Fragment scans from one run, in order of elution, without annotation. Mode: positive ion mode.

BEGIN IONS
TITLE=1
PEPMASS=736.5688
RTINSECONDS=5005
184.072 999
185.076 248
186.076 113
END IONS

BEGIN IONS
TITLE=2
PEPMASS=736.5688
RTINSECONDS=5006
183.988 999
184.982 355
185.971 143
439.408 71
480.550 41
491.390 99
519.489 145
547.523 76
552.518 80
663.558 78
664.663 41
676.568 46
678.381 74
701.687 81
718.588 198
719.627 87
END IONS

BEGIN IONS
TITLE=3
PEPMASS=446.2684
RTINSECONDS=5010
121.151 46
290.183 42
322.214 43
386.327 99
388.227 107
410.220 51
411.224 57
428.317 283
429.310 411
430.045 999
END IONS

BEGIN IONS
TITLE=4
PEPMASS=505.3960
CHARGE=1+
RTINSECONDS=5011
175.095 114
214.039 61
255.097 59
260.090 55
283.180 77
295.288 62
329.185 103
343.215 60
359.171 57
361.184 117
364.200 72
375.142 66
417.386 135
421.277 66
428.271 64
429.296 69
431.192 95
443.212 77
445.266 359
447.187 250
448.314 171
459.514 75
462.404 81
463.408 112
469.513 123
487.328 999
488.308 444
489.097 161
END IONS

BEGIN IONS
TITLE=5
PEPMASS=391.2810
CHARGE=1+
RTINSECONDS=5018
113.050 334
148.998 952
166.994 184
261.083 209
279.138 999
373.230 164
END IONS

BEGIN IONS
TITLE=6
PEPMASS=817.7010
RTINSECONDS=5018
183.967 999
184.984 136
185.958 45
759.477 56
775.526 55
799.689 220
800.703 54
END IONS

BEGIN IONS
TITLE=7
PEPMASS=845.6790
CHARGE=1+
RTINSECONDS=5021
183.999 999
184.968 158
524.771 43
827.770 171
828.843 100
END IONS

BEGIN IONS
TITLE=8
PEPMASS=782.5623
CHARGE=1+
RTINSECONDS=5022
184.062 545
523.498 58
599.562 163
641.590 164
723.494 999
724.637 186
764.694 61
END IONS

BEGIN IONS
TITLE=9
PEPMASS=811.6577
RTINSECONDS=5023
183.970 999
185.008 48
538.545 47
628.571 60
751.577 69
752.523 465
753.604 137
793.628 204
END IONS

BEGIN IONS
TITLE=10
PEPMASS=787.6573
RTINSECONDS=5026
184.002 999
184.949 55
647.555 53
744.512 46
769.644 215
770.547 42
END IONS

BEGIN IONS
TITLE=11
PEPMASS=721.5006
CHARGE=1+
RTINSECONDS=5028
183.985 999
185.079 210
336.242 141
425.003 71
431.453 92
479.402 79
483.423 108
511.405 122
537.589 244
539.170 87
551.557 144
573.175 69
578.660 72
580.579 298
597.538 242
623.566 90
647.402 132
659.600 76
661.363 372
663.619 76
665.571 152
677.557 68
678.342 79
685.576 142
687.681 121
694.652 77
703.657 524
704.359 121
END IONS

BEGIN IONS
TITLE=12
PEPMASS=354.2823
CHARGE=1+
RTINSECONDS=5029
103.041 999
175.048 651
336.379 70
337.218 291
END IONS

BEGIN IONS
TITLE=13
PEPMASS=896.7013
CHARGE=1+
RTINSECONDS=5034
183.988 398
293.244 44
311.281 47
551.487 698
575.602 207
577.513 93
597.508 58
599.625 232
601.613 40
623.613 303
625.644 45
811.724 168
836.638 50
837.717 227
838.711 105
861.891 47
878.721 121
879.780 999
END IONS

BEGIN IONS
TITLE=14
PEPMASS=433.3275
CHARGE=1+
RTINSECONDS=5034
98.984 999
149.022 294
208.952 103
210.948 127
END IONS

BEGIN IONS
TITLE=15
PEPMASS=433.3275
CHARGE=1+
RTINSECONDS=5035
85.114 295
99.101 182
127.021 549
141.048 463
148.987 199
208.978 58
210.960 42
239.225 44
273.892 52
275.086 947
287.806 66
289.102 999
293.144 269
307.202 244
318.978 75
320.873 665
321.963 53
322.882 524
323.789 69
345.207 41
373.197 71
391.697 45
415.404 275
416.355 195
END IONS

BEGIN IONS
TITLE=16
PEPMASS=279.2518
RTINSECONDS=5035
98.096 110
110.096 82
113.107 62
124.111 898
127.122 53
138.127 367
139.122 328
141.138 84
149.022 67
150.127 396
153.138 265
164.142 999
165.137 92
167.153 83
178.158 72
179.153 135
190.158 65
196.180 72
207.184 577
221.200 57
222.195 583
236.211 759
262.227 216
279.255 858
END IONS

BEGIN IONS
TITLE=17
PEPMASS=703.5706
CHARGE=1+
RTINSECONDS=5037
183.994 999
364.288 134
365.302 139
643.478 47
685.565 328
686.716 57
703.569 84
END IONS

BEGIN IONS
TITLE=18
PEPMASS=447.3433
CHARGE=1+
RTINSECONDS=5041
85.103 229
86.084 83
99.079 191
100.090 85
141.071 731
142.103 390
148.998 57
289.102 699
290.096 999
307.199 210
308.122 272
430.322 122
431.332 76
432.182 77
END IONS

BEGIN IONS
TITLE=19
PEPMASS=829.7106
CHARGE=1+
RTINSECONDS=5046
183.997 999
646.649 50
688.674 59
770.008 72
770.693 187
771.684 114
811.731 365
END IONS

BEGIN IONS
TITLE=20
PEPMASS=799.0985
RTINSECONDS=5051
183.997 910
487.287 102
496.455 129
524.719 100
539.520 124
543.540 123
547.502 95
552.551 107
553.619 102
571.478 165
599.638 231
616.969 139
621.072 116
655.712 97
656.718 122
657.705 999
658.651 688
675.549 163
714.474 129
738.582 112
739.697 907
740.616 841
741.578 179
755.530 815
756.611 182
765.563 159
780.804 685
781.791 949
END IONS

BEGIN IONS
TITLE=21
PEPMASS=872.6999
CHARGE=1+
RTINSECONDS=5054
184.010 999
185.121 42
551.583 251
573.588 108
575.502 357
577.606 117
599.490 414
601.578 92
627.656 40
687.693 46
812.713 58
837.845 61
854.875 69
855.786 825
END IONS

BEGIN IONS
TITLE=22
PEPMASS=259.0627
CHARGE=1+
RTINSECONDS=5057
112.945 132
115.021 75
124.932 112
127.114 77
139.165 87
154.137 53
168.112 104
169.013 183
175.162 108
176.987 284
184.213 112
185.094 152
189.237 264
199.089 476
201.145 85
202.213 390
204.098 60
211.238 62
215.200 159
216.184 242
216.990 622
223.866 66
225.182 129
230.115 65
231.152 270
241.153 999
242.156 573
245.198 63
END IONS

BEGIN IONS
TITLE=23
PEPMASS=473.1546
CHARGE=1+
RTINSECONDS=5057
103.075 106
116.967 198
195.035 999
237.081 349
361.154 155
417.217 215
END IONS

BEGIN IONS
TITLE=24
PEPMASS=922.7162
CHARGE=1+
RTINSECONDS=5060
311.308 65
313.282 84
575.588 185
576.605 88
577.564 989
601.571 150
623.550 138
625.553 194
649.562 391
837.719 999
863.641 42
864.748 65
887.877 53
904.229 49
904.945 108
905.796 821
906.573 40
END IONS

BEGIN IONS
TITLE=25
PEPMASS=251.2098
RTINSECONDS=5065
123.089 56
124.085 146
137.182 51
138.152 116
139.170 248
140.132 56
141.188 55
152.061 74
153.149 130
154.121 999
175.084 69
178.186 42
179.232 235
180.190 135
191.145 605
192.235 88
193.181 395
194.108 533
195.073 86
205.189 64
208.223 96
209.084 113
215.206 46
223.198 45
233.180 659
234.146 292
END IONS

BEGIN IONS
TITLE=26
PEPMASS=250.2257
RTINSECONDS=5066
138.065 999
140.144 235
153.105 315
178.113 545
179.122 234
190.095 325
193.134 579
208.128 53
232.152 287
233.175 166
END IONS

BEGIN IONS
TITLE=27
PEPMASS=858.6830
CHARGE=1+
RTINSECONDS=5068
184.055 999
504.557 48
576.358 46
602.511 56
675.554 94
689.688 41
717.669 116
798.597 154
799.598 171
800.727 114
823.674 41
840.757 201
841.724 94
END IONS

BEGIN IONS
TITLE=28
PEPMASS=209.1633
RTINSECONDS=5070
121.122 67
134.053 45
138.106 60
139.110 60
149.040 359
150.099 42
151.115 228
152.040 999
152.997 125
163.112 110
165.160 92
166.078 76
167.163 158
181.161 92
191.165 947
192.158 378
END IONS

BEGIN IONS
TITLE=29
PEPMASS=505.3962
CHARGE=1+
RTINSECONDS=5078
123.077 42
209.204 46
239.185 52
269.196 51
280.947 48
283.099 60
369.343 60
379.315 49
387.278 69
407.074 62
417.750 128
429.888 51
431.230 44
433.443 53
445.320 213
446.365 72
447.317 224
448.464 81
459.398 71
467.198 44
469.382 81
470.308 81
487.321 999
488.419 318
489.232 76
END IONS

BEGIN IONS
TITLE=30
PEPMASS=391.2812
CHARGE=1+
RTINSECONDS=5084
71.077 156
113.092 363
148.959 971
167.005 190
261.149 221
279.088 999
331.227 55
373.234 150
374.240 65
END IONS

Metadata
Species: Mus musculus
This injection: material: lung; strain: C57BL/6J; method: LC-MS/MS lipidomics, HSS T3 column, Velos Orbitrap, positive mode
Dataset: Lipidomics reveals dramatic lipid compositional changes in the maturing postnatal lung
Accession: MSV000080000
